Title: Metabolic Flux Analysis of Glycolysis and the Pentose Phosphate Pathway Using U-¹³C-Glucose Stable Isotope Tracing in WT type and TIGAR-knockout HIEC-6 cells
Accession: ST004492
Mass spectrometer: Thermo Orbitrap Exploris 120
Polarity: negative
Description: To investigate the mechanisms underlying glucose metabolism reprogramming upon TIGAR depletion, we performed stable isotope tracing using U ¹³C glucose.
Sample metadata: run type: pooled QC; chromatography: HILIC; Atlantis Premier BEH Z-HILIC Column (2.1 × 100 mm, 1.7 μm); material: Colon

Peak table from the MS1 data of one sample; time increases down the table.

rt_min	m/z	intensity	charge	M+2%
5.87	744.6529	2.5e4	1	-
5.87	697.9241	2.3e4	-	-
5.88	576.8055	6.7e4	-	-
5.88	491.7819	5.3e4	1	-
5.88	611.7412	4.8e4	1	-
5.88	489.0729	3.8e4	-	-
5.88	404.9042	3.1e4	1	-
5.88	600.8880	2.2e4	-	-
5.88	447.0898	4.8e4	-	-
5.88	490.7836	3.4e4	-	-
5.88	646.6762	2.4e4	1	-
5.90	513.7644	2.5e4	1	-
5.91	408.9918	4.8e4	-	-
5.91	629.1352	3.7e4	1	-
5.93	437.8522	2.2e4	-	-
5.98	408.9919	4.0e4	-	-
5.99	540.0579	1.2e5	1	9
5.99	462.1148	4.9e4	1	-
5.99	402.9949	1.2e5	1	3
5.99	451.0300	2.2e4	1	-
6.00	453.0757	7.4e4	1	9
6.02	418.9690	2.9e4	1	-
6.04	767.2463	2.8e4	1	11
6.05	605.0408	2.1e4	-	-
6.05	467.1887	5.1e4	-	-
6.05	567.0869	2.7e4	1	-
6.05	719.1349	2.4e4	-	-
6.06	558.0506	5.7e4	1	-
6.06	583.0606	3.8e4	-	-
6.06	656.0277	3.0e4	1	15
6.08	482.1020	6.0e4	1	10
6.11	418.9689	9.4e4	1	-
6.12	570.1181	2.7e4	1	-
6.12	436.9250	2.6e4	-	-
6.13	535.0788	7.6e4	1	-
6.13	655.0290	2.8e4	1	-
6.13	731.0128	1.3e5	1	20
6.13	569.0162	9.8e4	1	56
6.13	633.0459	9.0e4	1	17
6.13	667.9829	6.2e4	-	-
